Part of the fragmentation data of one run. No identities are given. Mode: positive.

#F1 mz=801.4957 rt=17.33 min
strong (>30%): 375.2511 287.2397 271.2438 269.2274
medium (5-30%): 747.4745 461.2494 357.2445 311.2215 289.2547 270.2297

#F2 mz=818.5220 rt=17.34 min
strong (>30%): 766.4954 765.4947 748.4828 747.4957 375.2509 287.2350 269.2264
medium (5-30%): 767.5060 271.2404 270.2325

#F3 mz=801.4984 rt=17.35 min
strong (>30%): 375.2529 287.2386 269.2254
medium (5-30%): 747.4944 461.2543 357.2365 311.2221 289.2539 271.2398 270.2296

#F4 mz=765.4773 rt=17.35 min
strong (>30%): 287.2371 269.2267
medium (5-30%): 747.4782 443.2466 375.2571 357.2428 339.2319 271.2434 270.2310 147.1176

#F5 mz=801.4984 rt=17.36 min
strong (>30%): 747.4833 375.2556 287.2367 271.2444 269.2266
medium (5-30%): 766.4991 765.5133 461.2567 357.2458 270.2375

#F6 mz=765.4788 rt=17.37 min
strong (>30%): 287.2376 269.2272
medium (5-30%): 443.2406 375.2531 357.2406 339.2330 271.2409 270.2296 121.1035 95.0853

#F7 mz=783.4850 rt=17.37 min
strong (>30%): 287.2357 269.2267
medium (5-30%): 767.5254 391.2426 377.2736 375.2503 305.2493 273.2591 149.1334 109.1010

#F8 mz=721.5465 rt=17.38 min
strong (>30%): 291.2672 273.2580
medium (5-30%): 686.5467 685.5408 667.5220 292.2754 274.2587 163.1513 149.1327 123.1151

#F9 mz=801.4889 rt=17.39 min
strong (>30%): 375.2506 287.2361 269.2267
medium (5-30%): 766.4710 765.4996 747.5014 461.2518 443.2463 271.2473 213.1645

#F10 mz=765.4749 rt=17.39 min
strong (>30%): 287.2368 269.2272
medium (5-30%): 443.2436 375.2525 357.2413 339.2367 271.2449 270.2322 109.1016 95.0848

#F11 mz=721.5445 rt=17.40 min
strong (>30%): 291.2687 273.2589
medium (5-30%): 686.5419 685.5396 667.5286 292.2722 274.2599 149.1320 123.1162 109.1025

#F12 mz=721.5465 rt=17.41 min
strong (>30%): 291.2685 273.2596
medium (5-30%): 686.5381 685.5392 667.5431 292.2722 274.2615 177.1643 137.1321 109.1002

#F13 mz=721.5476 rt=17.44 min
strong (>30%): 291.2684 273.2565
medium (5-30%): 686.5443 685.5443 667.5322 292.2709 274.2599 163.1487 149.1322 109.1015

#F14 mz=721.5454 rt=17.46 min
strong (>30%): 291.2684 273.2573
medium (5-30%): 686.5347 685.5451 667.5334 292.2713 274.2586 163.1492 149.1338 109.1019

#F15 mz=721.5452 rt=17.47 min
strong (>30%): 291.2691 273.2573
medium (5-30%): 686.5430 685.5399 667.5350 292.2724 274.2599 163.1493 149.1336 109.1014

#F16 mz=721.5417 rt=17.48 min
strong (>30%): 291.2683 273.2571
medium (5-30%): 686.5370 685.5359 667.5323 292.2711 274.2607 149.1323 135.1147 123.1164

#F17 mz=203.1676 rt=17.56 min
strong (>30%): 147.1182 145.1040 119.0856 107.0844 105.0704 95.0867 93.0703 91.0541 81.0696
medium (5-30%): 69.0715

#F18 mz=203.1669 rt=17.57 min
strong (>30%): 147.1147 133.1010 119.0896 105.0692 95.0862 93.0706 91.0542 81.0687
medium (5-30%): 145.1018 109.1004

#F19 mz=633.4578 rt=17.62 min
strong (>30%): 307.1898 291.2683 273.2580 203.1804
medium (5-30%): 292.2695 289.1795 204.1844 163.1447 119.0861 109.1016

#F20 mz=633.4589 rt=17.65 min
strong (>30%): 307.1899 291.2690 273.2556 203.1786
medium (5-30%): 292.2738 289.1752 119.0855 109.1010 105.0173 95.0851

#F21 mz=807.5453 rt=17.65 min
strong (>30%): 377.2690 291.2695 273.2591
medium (5-30%): 771.5405 292.2710 274.2567 177.1646 163.1501 149.1330 123.1191

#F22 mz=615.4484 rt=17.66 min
strong (>30%): 291.2730 273.2595 203.1824 119.0853 109.1021 95.0860
medium (5-30%): 307.1934 177.1624 147.1164 135.1175

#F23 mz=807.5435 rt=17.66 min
strong (>30%): 771.5353 377.2696 291.2685 273.2595
medium (5-30%): 378.2709 292.2742 274.2633 177.1629 163.1497 149.1318

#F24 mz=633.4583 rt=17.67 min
strong (>30%): 307.1884 291.2676 273.2556 203.1790
medium (5-30%): 597.4376 289.1792 149.1337 119.0847 109.1012 95.0852

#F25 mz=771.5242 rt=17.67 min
strong (>30%): 377.2700 291.2682 273.2585 163.1503
medium (5-30%): 177.1634 149.1322 135.1157 123.1188 109.1013 95.0857

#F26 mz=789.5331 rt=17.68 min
strong (>30%): 377.2689 291.2682 273.2568
medium (5-30%): 292.2701 274.2593 163.1473 149.1321 123.1158 109.1009 95.0850

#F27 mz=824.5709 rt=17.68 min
strong (>30%): 772.5444 771.5356 377.2716 291.2677 273.2584
medium (5-30%): 753.5440 667.5214 378.2735 292.2776 149.1339

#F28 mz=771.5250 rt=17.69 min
strong (>30%): 377.2675 291.2678 273.2589 163.1473 149.1334 123.1172 109.1008
medium (5-30%): 274.2621 135.1167 95.0859

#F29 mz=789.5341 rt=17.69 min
strong (>30%): 377.2673 291.2704 273.2570
medium (5-30%): 292.2690 274.2619 177.1624 163.1483 149.1326 123.1158 109.1024

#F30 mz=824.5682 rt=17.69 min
strong (>30%): 772.5406 771.5391 377.2706 291.2695 273.2570
medium (5-30%): 292.2724 274.2643 163.1489 123.1168 109.0988

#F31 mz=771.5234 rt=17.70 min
strong (>30%): 377.2696 291.2679 273.2588 163.1489 149.1318 95.0853
medium (5-30%): 177.1675 135.1167 123.1161 109.1014

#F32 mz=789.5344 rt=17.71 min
strong (>30%): 377.2688 291.2674 273.2577
medium (5-30%): 292.2712 274.2623 177.1640 163.1486 149.1323 109.1003 95.0855

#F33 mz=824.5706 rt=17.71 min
strong (>30%): 772.5505 771.5414 377.2704 291.2668 273.2587
medium (5-30%): 667.5417 378.2786 292.2675 217.1939 149.1331

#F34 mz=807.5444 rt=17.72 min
strong (>30%): 377.2682 291.2683 273.2568
medium (5-30%): 772.5449 771.5374 292.2715 274.2611 163.1491 149.1329 109.1013

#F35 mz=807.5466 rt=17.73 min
strong (>30%): 377.2692 291.2686 273.2579
medium (5-30%): 772.5458 771.5359 292.2733 274.2599 177.1647 163.1485 149.1332

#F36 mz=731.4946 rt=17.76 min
strong (>30%): 678.4800 677.4771 305.2437 287.2386 269.2266
medium (5-30%): 696.4810 695.4785 679.4894 659.4663 288.2388

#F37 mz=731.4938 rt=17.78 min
strong (>30%): 678.4833 677.4755 287.2367 269.2261
medium (5-30%): 695.4869 659.4630 391.2450 305.2494 288.2397 270.2282

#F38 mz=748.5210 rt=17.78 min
strong (>30%): 695.4898 678.4747 677.4754 287.2421 271.2427 269.2270
medium (5-30%): 696.4884 659.4545 305.2482 109.1008

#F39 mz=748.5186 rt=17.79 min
strong (>30%): 695.4888 678.4769 677.4809 287.2397 271.2451 269.2270
medium (5-30%): 696.5056 659.4608 305.2494 272.2476

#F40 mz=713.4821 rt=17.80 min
strong (>30%): 677.4758 305.2484 287.2388 270.2300 269.2283
medium (5-30%): 678.4835 288.2365 213.1598 109.1007 95.0872

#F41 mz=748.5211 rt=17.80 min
strong (>30%): 695.4927 678.4850 677.4738 287.2365 271.2417 269.2266
medium (5-30%): 696.4907 659.4589 305.2485 272.2474

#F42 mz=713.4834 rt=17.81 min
strong (>30%): 677.4763 287.2348 270.2307 269.2269
medium (5-30%): 679.4661 678.4828 659.5156 305.2421 161.1323 149.1339

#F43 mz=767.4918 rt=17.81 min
strong (>30%): 289.2521 271.2424
medium (5-30%): 443.2407 375.2537 357.2439 272.2443 163.1491 149.1336 123.1175 95.0879

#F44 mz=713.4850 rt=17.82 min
strong (>30%): 677.4771 287.2378 269.2268
medium (5-30%): 678.4710 659.4670 305.2462 303.2265 288.2350 270.2359 175.1419

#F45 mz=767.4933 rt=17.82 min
strong (>30%): 289.2543 271.2427
medium (5-30%): 443.2406 375.2525 357.2510 339.2314 272.2479 149.1304 135.1169 95.0853

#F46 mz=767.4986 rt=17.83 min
strong (>30%): 375.2553 289.2512 271.2423
medium (5-30%): 461.2511 357.2417 339.2337 290.2585 272.2462 149.1348 109.1007

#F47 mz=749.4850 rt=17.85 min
strong (>30%): 677.4772 271.2410 269.2274
medium (5-30%): 695.4982 678.4810 375.2559 305.2418 287.2328 272.2457 189.1608

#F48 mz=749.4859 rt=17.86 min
strong (>30%): 678.4861 677.4698 271.2412
medium (5-30%): 696.4889 695.4888 375.2475 305.2451 287.2334 272.2461 269.2250

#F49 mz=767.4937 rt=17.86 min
strong (>30%): 289.2546 271.2413
medium (5-30%): 375.2535 357.2483 339.2329 272.2450 149.1344 135.1132 121.1030 109.1004

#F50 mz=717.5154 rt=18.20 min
strong (>30%): 682.5099 681.4996 664.5010 663.5039 292.2735 291.2691 287.2391 273.2567 271.2417 269.2258

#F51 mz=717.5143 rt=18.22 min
strong (>30%): 681.5003 664.5079 663.4932 291.2690 287.2371 273.2608 269.2260
medium (5-30%): 682.5151 391.2502 270.2312

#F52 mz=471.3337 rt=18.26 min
strong (>30%): 235.1697
medium (5-30%): 427.3562 425.3433 236.1651 201.1586 191.1760 189.1705 149.1390 147.1007 95.0840

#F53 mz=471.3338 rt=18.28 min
strong (>30%): 235.1697
medium (5-30%): 453.3410 425.3382 236.1772 207.1805 191.1796 189.1651 187.1427 175.1483 135.1171

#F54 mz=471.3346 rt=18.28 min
strong (>30%): 235.1700
medium (5-30%): 453.3388 425.3656 236.1755 217.1520 191.1816 189.1649 135.1168
weak (<5%): 209.1891 203.1786

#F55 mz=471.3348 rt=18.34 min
strong (>30%): 235.1691
medium (5-30%): 453.3324 425.3526 236.1772 217.1579 191.1777 189.1631 133.1021
weak (<5%): 407.3229 175.1477

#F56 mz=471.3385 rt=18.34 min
strong (>30%): 235.1701
medium (5-30%): 425.3401 407.3162 236.1781 217.1625 203.1776 191.1735 189.1622 175.1444 81.0677

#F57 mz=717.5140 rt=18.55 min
strong (>30%): 681.5057 663.4947 287.2352 273.2569 269.2252
medium (5-30%): 664.5063 291.2687 271.2388 163.1504 149.1322

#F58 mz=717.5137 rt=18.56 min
strong (>30%): 681.5035 663.4969 291.2669 287.2386 273.2548 269.2267
medium (5-30%): 271.2435 177.1609 163.1505 109.1009

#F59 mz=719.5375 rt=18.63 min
strong (>30%): 682.5186 665.4953 663.4922 291.2664 289.2489 287.2357 273.2537 271.2419 269.2285
medium (5-30%): 683.5220

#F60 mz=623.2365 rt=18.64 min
strong (>30%): 605.2397
medium (5-30%): 606.2339 574.2101 557.7687 546.2314 545.2405 333.2474 239.1336 119.0869 65.0452

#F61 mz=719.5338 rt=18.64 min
strong (>30%): 665.5248 291.2690 290.2583 289.2521 287.2370 273.2578 271.2408 269.2251 121.0998 109.1014

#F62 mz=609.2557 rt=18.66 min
strong (>30%): 592.2365 372.2170 71.0506

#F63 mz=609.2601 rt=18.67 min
strong (>30%): 609.2662
medium (5-30%): 593.4901 154.0903 151.1443

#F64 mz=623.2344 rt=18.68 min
strong (>30%): 606.2301 605.2273 545.2011
medium (5-30%): 606.3327 601.5094 539.9077 370.2399 307.1994 170.1214 105.0681

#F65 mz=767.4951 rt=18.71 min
strong (>30%): 377.2691 287.2384 273.2587 269.2292
medium (5-30%): 270.2300 123.1155 121.1004 109.1014 95.0865 93.0680

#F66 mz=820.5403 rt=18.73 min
strong (>30%): 768.5200 767.5076 749.4971 377.2723 287.2348 273.2570 269.2246
medium (5-30%): 769.5248 663.4888 270.2293

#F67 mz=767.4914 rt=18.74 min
strong (>30%): 287.2369 273.2575 269.2259
medium (5-30%): 377.2678 270.2311 149.1324 135.1183 123.1158 109.1012 95.0846

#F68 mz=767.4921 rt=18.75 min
strong (>30%): 377.2690 287.2373 273.2562 269.2263
medium (5-30%): 270.2300 163.1491 135.1171 123.1175 109.1013 95.0866

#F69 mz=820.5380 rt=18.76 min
strong (>30%): 768.5134 767.5066 750.4943 749.4916 377.2661 287.2417 273.2561 269.2249
medium (5-30%): 391.2462 288.2371

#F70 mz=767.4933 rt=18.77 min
strong (>30%): 377.2681 287.2383 273.2575 269.2260
medium (5-30%): 749.4974 270.2308 149.1326 135.1168 109.1014 95.0859

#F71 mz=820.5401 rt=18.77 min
strong (>30%): 768.5121 767.5123 750.5012 749.4916 377.2681 287.2377 273.2568 269.2297
medium (5-30%): 391.2432 135.1161

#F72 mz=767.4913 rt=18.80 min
strong (>30%): 377.2672 287.2375 273.2584 269.2257
medium (5-30%): 749.4901 270.2301 149.1340 123.1168 109.1007 95.0872

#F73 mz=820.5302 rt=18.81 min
strong (>30%): 768.5139 767.5037 750.4937 749.4931 377.2663 287.2339 273.2582 269.2276
medium (5-30%): 663.4928 288.2365

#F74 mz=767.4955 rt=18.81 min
strong (>30%): 287.2375 273.2567 269.2270 95.0860
medium (5-30%): 377.2679 270.2298 135.1163 123.1165 121.0991 109.1007

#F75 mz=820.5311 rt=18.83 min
strong (>30%): 768.5049 767.4991 749.5048 377.2697 287.2395 273.2534 269.2271
medium (5-30%): 750.5007 663.4857 391.2488

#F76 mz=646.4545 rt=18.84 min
strong (>30%): 269.2252 203.1802
medium (5-30%): 593.4214 575.4211 307.1896 287.2382 270.2324 213.1626 147.1154 109.1015

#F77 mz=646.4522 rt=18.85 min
strong (>30%): 287.2398 269.2265 203.1780
medium (5-30%): 593.4075 575.4148 307.1872 270.2285 147.1167 119.0864 109.1016

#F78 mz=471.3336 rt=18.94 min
strong (>30%): 426.3403 425.3436
medium (5-30%): 471.3285 408.3474 407.3209 247.1690 219.1749 205.1595 201.1605 189.1617

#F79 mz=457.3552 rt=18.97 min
strong (>30%): 249.1843 203.1796 191.1797 189.1608
medium (5-30%): 439.3497 217.1954 204.1816 163.1479 135.1168 95.0855

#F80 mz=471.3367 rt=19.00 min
strong (>30%): 426.3472 425.3436
medium (5-30%): 408.3291 407.3687 407.3242 247.1694 206.1616 205.1603 203.1835 201.1646

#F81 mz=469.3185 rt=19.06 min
strong (>30%): 425.3365 233.1540 207.1760
medium (5-30%): 423.3257 235.1643 234.1551 219.1771 205.1586 189.1657 175.1477

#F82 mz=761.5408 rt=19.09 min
strong (>30%): 726.5281 725.5352 417.2630 291.2681 273.2572
medium (5-30%): 727.5286 418.2762 313.2545 292.2747 137.1301

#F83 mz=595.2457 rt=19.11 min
strong (>30%): 563.3460 307.2111 213.1611 203.1793 196.2071 177.1243 161.1576

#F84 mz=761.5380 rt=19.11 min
strong (>30%): 725.5356 417.2643 291.2682 273.2564
medium (5-30%): 726.5297 418.2676 313.2609 292.2719 163.1492 149.1323

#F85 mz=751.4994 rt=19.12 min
strong (>30%): 751.4987 271.2436
medium (5-30%): 273.2557 272.2462 177.1671 163.1467 149.1339 135.1171 123.1147 109.1011

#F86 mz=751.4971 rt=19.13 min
strong (>30%): 271.2412
medium (5-30%): 377.2732 375.2498 273.2591 272.2427 135.1188 123.1168 121.1011 109.0977 95.0873

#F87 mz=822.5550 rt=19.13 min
strong (>30%): 751.5173 289.2516 272.2467 271.2447
medium (5-30%): 770.5145 769.5275 752.5077 377.2748 273.2592 177.1620

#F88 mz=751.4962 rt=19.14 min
strong (>30%): 271.2427
medium (5-30%): 273.2574 272.2452 215.1830 189.1601 175.1466 149.1346 123.1175 121.1009 109.1014

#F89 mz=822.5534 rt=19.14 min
strong (>30%): 752.5138 751.5110 289.2550 273.2509 271.2384
medium (5-30%): 770.5390 769.5186 377.2693 290.2567 272.2408

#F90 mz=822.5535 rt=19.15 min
strong (>30%): 751.5139 289.2550 271.2407
medium (5-30%): 770.5264 769.5164 752.5337 377.2679 290.2557 273.2583 272.2424

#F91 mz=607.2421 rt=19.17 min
strong (>30%): 579.2495 547.2156 147.1092

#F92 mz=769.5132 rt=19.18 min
strong (>30%): 289.2531 271.2428
medium (5-30%): 751.5119 377.2634 290.2554 273.2573 272.2447 215.1779 135.1154 109.1046

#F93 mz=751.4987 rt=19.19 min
strong (>30%): 271.2425
medium (5-30%): 375.2507 273.2552 272.2457 215.1796 149.1329 135.1168 121.1047 109.1004 95.0879

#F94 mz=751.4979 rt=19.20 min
strong (>30%): 271.2442
medium (5-30%): 751.5067 273.2567 272.2469 201.1643 149.1357 135.1153 121.1016 109.1029 81.0689

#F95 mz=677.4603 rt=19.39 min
strong (>30%): 287.2343 269.2248
medium (5-30%): 270.2299 227.1813 213.1662 175.1487 149.1292 147.1184 119.0810 95.0863

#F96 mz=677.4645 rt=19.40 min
strong (>30%): 287.2360 270.2325 269.2255
medium (5-30%): 659.4623 185.1305 161.1349 159.1218 149.1322 119.0840 95.0867

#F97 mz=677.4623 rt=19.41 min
strong (>30%): 287.2359 269.2274
medium (5-30%): 270.2303 227.1755 199.1450 185.1295 135.1195 121.1013 119.0827 95.0851

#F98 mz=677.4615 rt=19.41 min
strong (>30%): 269.2264
medium (5-30%): 659.4654 287.2401 270.2277 213.1652 199.1446 149.1295 135.1174 121.0995 109.1013

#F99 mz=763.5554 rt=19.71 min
strong (>30%): 333.2785 291.2653 273.2605
medium (5-30%): 727.5451 334.2832 292.2701 217.1958 163.1509 149.1366 123.1137

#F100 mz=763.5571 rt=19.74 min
strong (>30%): 333.2767 291.2645 273.2572 163.1472
medium (5-30%): 728.5505 727.5504 377.2621 292.2631 274.2654 149.1319

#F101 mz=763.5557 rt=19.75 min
strong (>30%): 727.5508 333.2776 291.2661 273.2549
medium (5-30%): 728.5506 334.2766 292.2703 163.1485 135.1138 95.0842

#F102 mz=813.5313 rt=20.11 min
strong (>30%): 377.2639 333.2797 273.2600
medium (5-30%): 334.2883 274.2611 191.1780 163.1491 149.1329 123.1201 109.1020

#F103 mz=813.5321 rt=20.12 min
strong (>30%): 377.2644 333.2758 273.2565
medium (5-30%): 274.2592 163.1481 149.1304 137.1319 135.1165 123.1175 109.1018

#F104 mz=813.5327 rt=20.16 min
strong (>30%): 377.2719 333.2748 274.2602 273.2575 149.1320
medium (5-30%): 334.2807 163.1496 123.1157 95.0857 81.0698

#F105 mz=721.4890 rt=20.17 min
strong (>30%): 287.2377 269.2279
medium (5-30%): 417.2656 313.2526 270.2241 175.1429 135.1187 121.1032 119.0821 81.0687

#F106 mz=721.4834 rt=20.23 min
strong (>30%): 417.2657 287.2393 269.2281
medium (5-30%): 389.2633 313.2520 270.2295 173.1357 149.1317 121.1014 109.1056

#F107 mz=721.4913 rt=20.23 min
strong (>30%): 287.2405 269.2259
medium (5-30%): 417.2643 313.2486 270.2269 159.1204 147.1190 145.1000 135.1167 121.1011

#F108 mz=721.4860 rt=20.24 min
strong (>30%): 417.2558 270.2285 269.2271
medium (5-30%): 313.2467 287.2371 175.1505 147.1165 145.0983 109.1020 95.0853

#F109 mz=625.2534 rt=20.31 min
strong (>30%): 625.2625
medium (5-30%): 565.2379
weak (<5%): 607.2950 607.2219 581.2527 566.2609 539.2615 538.3260 538.2599 135.1138

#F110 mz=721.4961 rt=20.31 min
strong (>30%): 287.2368 269.2260
medium (5-30%): 417.2687 313.2506 270.2278 213.1630 159.1149 145.0987 123.1165 95.0843

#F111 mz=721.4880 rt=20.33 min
strong (>30%): 287.2356 269.2262
medium (5-30%): 417.2658 313.2537 270.2281 159.1191 145.1036 123.1154 121.0997 95.0863

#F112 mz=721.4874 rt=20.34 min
strong (>30%): 287.2384 270.2282 269.2271
medium (5-30%): 417.2629 313.2512 213.1624 175.1494 135.1192 119.0851 95.0856

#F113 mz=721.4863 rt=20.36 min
strong (>30%): 287.2422 269.2250
medium (5-30%): 417.2594 313.2527 270.2309 175.1486 159.1158 149.1332 145.0996 95.0854

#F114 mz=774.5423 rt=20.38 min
strong (>30%): 721.5070 703.4988 287.2366 269.2296
medium (5-30%): 722.5168 704.5128 611.4567 417.2619 270.2312 259.2086

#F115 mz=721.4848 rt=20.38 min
strong (>30%): 287.2428 269.2272
medium (5-30%): 417.2656 313.2498 270.2336 161.1333 147.1166 121.1001 109.1006 95.0851

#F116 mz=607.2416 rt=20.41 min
strong (>30%): 548.2499 547.2296 518.3864 445.3169 271.2907 153.1224 151.0690

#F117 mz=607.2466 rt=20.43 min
strong (>30%): 607.2527
medium (5-30%): 547.2376 233.1525
weak (<5%): 229.1916 119.0853

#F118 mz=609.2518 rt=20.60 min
strong (>30%): 592.2601 591.2557
medium (5-30%): 593.2754 531.2845 277.2032

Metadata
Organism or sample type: Eremophila mirabilis
Instrument: micrOTOF-Q II
Preparation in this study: Leaf material extracted (weight normalised), 50% acetonitrile extract, LC-MS/MS on micrOTOF-Q II, used for feature-based molecular networking.
Sample: phylogenetic clade: h11; setting: eremean; material: leaf extract
Data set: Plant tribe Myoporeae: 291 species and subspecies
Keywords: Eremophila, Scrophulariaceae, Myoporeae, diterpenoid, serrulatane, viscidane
